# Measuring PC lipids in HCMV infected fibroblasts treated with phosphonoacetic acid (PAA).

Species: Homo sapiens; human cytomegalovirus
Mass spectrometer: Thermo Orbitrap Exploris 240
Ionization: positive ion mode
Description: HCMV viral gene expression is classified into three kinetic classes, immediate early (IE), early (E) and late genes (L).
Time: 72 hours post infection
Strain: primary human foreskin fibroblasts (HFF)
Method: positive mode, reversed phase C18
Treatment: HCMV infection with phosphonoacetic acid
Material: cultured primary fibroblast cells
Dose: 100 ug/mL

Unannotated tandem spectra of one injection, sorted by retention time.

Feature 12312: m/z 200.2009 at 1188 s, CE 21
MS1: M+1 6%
140.143	32
200.201	100

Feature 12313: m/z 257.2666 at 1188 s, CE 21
125.948	1
128.908	1
166.920	1
173.864	1
194.010	1
195.013	2
196.005	4
245.724	1
257.267	100

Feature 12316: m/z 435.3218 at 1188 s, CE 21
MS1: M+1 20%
59.988	68
68.889	72
70.926	76
70.934	74
72.980	74
79.998	85
90.080	74
149.024	100
158.929	76
169.929	82
202.204	85
280.274	80
393.675	87

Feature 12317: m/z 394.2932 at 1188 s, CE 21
50.031	42
71.085	41
89.932	39
133.916	42
149.024	60
151.029	55
169.800	39
172.872	41
209.117	100

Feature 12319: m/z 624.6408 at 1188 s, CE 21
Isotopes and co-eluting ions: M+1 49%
88.112	100
114.849	15
145.152	13
317.017	15
513.256	34
515.288	15
566.570	29

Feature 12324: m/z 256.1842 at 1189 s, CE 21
125.107	1
194.009	4
256.184	100

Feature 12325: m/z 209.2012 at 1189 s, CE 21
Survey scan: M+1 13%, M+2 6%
149.023	4
167.034	1
209.201	100

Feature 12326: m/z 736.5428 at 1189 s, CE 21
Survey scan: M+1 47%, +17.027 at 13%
88.112	3
133.867	3
184.996	3
191.917	2
228.926	2
268.792	2
495.266	4
551.326	8
607.391	10
663.454	13
736.542	100

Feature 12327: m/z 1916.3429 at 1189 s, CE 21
211.779	63
213.733	64
214.445	69
1369.929	72
1751.248	100

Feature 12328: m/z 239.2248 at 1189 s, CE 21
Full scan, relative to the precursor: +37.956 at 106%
51.014	8
102.128	100
108.009	8
115.952	8

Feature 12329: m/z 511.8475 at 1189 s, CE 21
76.087	61
125.107	59
135.019	67
160.005	63
406.791	100
476.366	64
480.517	62
486.523	67

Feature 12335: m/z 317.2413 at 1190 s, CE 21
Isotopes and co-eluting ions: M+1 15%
54.066	8
71.904	10
72.082	8
102.128	100
150.966	8

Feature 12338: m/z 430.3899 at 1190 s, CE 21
60.081	12
64.977	8
158.964	100
346.668	6
430.391	8

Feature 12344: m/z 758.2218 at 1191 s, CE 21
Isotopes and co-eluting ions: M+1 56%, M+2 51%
90.972	4
91.058	4
149.045	14
175.862	3
199.251	4
221.084	7
239.095	5
281.051	18
299.061	32
341.018	9
355.070	10
359.028	16
415.037	17
429.088	13
503.107	12
582.019	4
758.221	100

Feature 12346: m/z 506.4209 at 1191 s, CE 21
65.343	62
68.654	69
70.820	77
95.285	75
108.823	82
116.107	100
118.026	73
201.349	66
204.427	64
451.503	64

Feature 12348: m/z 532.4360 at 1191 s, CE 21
82.731	23
142.123	100
202.066	43
489.573	20

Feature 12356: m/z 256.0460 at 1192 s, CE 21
125.107	8
194.009	64
256.046	100

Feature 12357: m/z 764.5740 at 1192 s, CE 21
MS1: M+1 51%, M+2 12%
102.128	100
103.131	30
211.151	14
438.659	15
607.561	16
734.733	19

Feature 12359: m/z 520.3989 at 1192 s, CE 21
60.076	49
62.958	52
102.128	100
492.222	47

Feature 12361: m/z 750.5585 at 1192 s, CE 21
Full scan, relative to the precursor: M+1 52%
88.112	100
750.558	56

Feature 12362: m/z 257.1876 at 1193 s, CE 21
79.935	1
195.013	3
257.188	100

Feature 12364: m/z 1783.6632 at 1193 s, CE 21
162.282	92
184.561	94
199.688	99
460.691	100
503.771	92
541.478	86
700.084	89

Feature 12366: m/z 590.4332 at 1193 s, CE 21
79.988	13
86.005	16
90.046	13
102.128	100
114.877	17
231.027	14
319.844	14
330.844	19
367.296	15
370.393	16
392.098	13
590.431	35

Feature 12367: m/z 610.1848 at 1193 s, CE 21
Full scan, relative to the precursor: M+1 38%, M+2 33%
64.978	12
202.066	18
221.085	18
281.052	12
355.071	77
537.536	32
610.185	100

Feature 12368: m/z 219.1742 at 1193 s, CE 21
53.143	2
56.973	2
66.345	2
68.727	2
78.838	2
89.816	2
94.476	2
107.792	2
182.313	2
197.675	2
219.174	100

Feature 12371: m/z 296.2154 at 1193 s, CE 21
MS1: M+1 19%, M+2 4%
125.107	21
207.186	43
296.215	100

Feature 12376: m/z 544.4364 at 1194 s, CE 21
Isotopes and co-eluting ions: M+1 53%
76.004	83
109.075	65
148.195	69
154.159	70
158.964	100
359.308	78

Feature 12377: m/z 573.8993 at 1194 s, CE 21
70.223	73
97.596	78
108.316	82
123.322	82
186.901	100
205.966	80

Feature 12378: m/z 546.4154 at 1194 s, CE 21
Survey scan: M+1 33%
109.051	37
139.136	33
156.138	100
166.932	37
229.080	37

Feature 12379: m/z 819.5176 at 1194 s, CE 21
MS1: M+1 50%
156.175	97
160.008	88
177.043	84
688.040	90
764.433	84
805.845	100

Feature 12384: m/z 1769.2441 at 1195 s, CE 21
151.073	96
211.140	96
328.423	86
577.968	95
814.108	100

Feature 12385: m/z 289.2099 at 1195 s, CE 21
79.962	10
88.112	100
90.998	12
109.088	11
208.171	13

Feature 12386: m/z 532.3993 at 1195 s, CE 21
73.628	37
142.123	100
153.610	29
180.313	24
281.615	29

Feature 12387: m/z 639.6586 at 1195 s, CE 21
102.128	100
103.131	12
152.164	12
478.219	11
537.533	13
538.537	21
566.570	14
628.432	12
639.662	33

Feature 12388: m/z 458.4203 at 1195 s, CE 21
55.938	99
328.840	100
393.012	99
422.906	98

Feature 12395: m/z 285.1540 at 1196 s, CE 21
116.966	36
128.957	7
159.013	50
201.060	45
202.066	11
241.091	21
243.107	57
272.718	7
285.154	100

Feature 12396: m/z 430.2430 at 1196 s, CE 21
60.081	26
64.977	11
124.828	9
158.964	100
204.811	7
217.145	7
234.034	8
360.029	11
430.242	71

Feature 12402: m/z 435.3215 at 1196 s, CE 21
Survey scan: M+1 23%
50.019	43
118.135	39
143.101	38
344.802	40
420.879	38
435.326	100

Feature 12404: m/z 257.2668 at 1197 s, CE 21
184.019	1
194.010	1
195.013	2
196.005	1
257.267	100

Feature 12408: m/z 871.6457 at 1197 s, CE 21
102.128	10
209.201	100
306.290	11
333.085	9
489.599	11
635.925	11
871.653	15

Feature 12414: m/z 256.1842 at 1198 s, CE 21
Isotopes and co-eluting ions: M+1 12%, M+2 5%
88.076	1
125.107	1
194.009	4
256.184	100

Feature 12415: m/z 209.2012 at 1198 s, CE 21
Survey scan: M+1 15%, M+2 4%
149.023	3
167.034	1
209.201	100

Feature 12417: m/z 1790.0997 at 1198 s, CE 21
167.878	96
171.750	94
370.433	100
503.405	94

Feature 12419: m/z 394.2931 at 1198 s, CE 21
57.891	39
147.822	42
152.031	45
169.040	53
176.844	39
184.117	35
191.891	35
209.117	100
347.262	38
394.298	45

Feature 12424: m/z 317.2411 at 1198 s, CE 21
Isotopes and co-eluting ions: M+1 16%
93.924	6
102.128	100
192.006	8
223.077	7

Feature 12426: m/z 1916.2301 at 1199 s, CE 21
289.251	81
326.991	94
336.966	89
477.467	96
678.107	100

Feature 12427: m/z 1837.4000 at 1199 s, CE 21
179.753	70
181.780	69
225.283	80
245.511	67
255.513	70
268.450	96
313.002	68
314.466	67
317.137	75
425.855	75
500.068	85
509.799	74
530.525	75
586.955	81
811.453	94
1021.793	76
1699.347	100

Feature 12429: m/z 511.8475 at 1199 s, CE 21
133.086	95
136.075	66
197.796	73
284.221	71
327.202	100
334.700	66
372.380	82

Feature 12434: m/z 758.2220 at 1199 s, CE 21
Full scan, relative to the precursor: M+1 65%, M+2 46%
149.045	10
221.084	5
225.043	9
230.989	3
239.095	7
281.033	4
281.050	21
299.062	24
312.136	3
331.814	4
341.018	8
355.070	15
359.028	14
415.036	13
429.088	12
503.105	10
739.433	4
758.221	100

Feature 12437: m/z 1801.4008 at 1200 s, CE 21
191.371	61
202.089	100
253.855	59
268.101	59
315.987	56
408.033	57
556.923	53
998.364	83
1033.051	64
1778.852	60

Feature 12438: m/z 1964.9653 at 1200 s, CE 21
346.154	76
369.573	86
387.505	72
486.392	100
977.103	80
1495.722	79

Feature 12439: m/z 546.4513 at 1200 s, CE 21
156.138	100
266.822	32
278.158	27
429.893	32

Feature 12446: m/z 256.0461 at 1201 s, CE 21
125.107	8
194.009	55
256.046	100

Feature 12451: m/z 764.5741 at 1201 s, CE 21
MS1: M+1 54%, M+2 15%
102.128	100
764.574	34

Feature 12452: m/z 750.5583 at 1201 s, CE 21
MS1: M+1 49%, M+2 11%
88.112	100
750.558	59

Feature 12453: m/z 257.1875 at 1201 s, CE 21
57.955	1
114.112	1
116.918	1
164.968	1
195.013	3
257.187	100

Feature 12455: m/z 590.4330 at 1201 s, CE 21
64.977	15
68.083	17
102.128	100
108.950	14
233.201	16
253.734	16
330.843	28
445.217	15
469.739	17
590.431	45

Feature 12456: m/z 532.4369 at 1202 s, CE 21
62.920	23
133.008	25
142.123	100
152.911	24
182.942	25
324.847	23
382.140	26

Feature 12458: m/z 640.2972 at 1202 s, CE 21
90.096	15
102.128	100
124.131	11
133.098	15
158.876	13
166.937	11
391.716	12
398.018	13
538.541	15
566.565	15

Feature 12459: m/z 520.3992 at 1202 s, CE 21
66.021	81
89.912	72
102.128	100
117.022	73
121.065	65
445.403	83
453.815	80
469.785	75
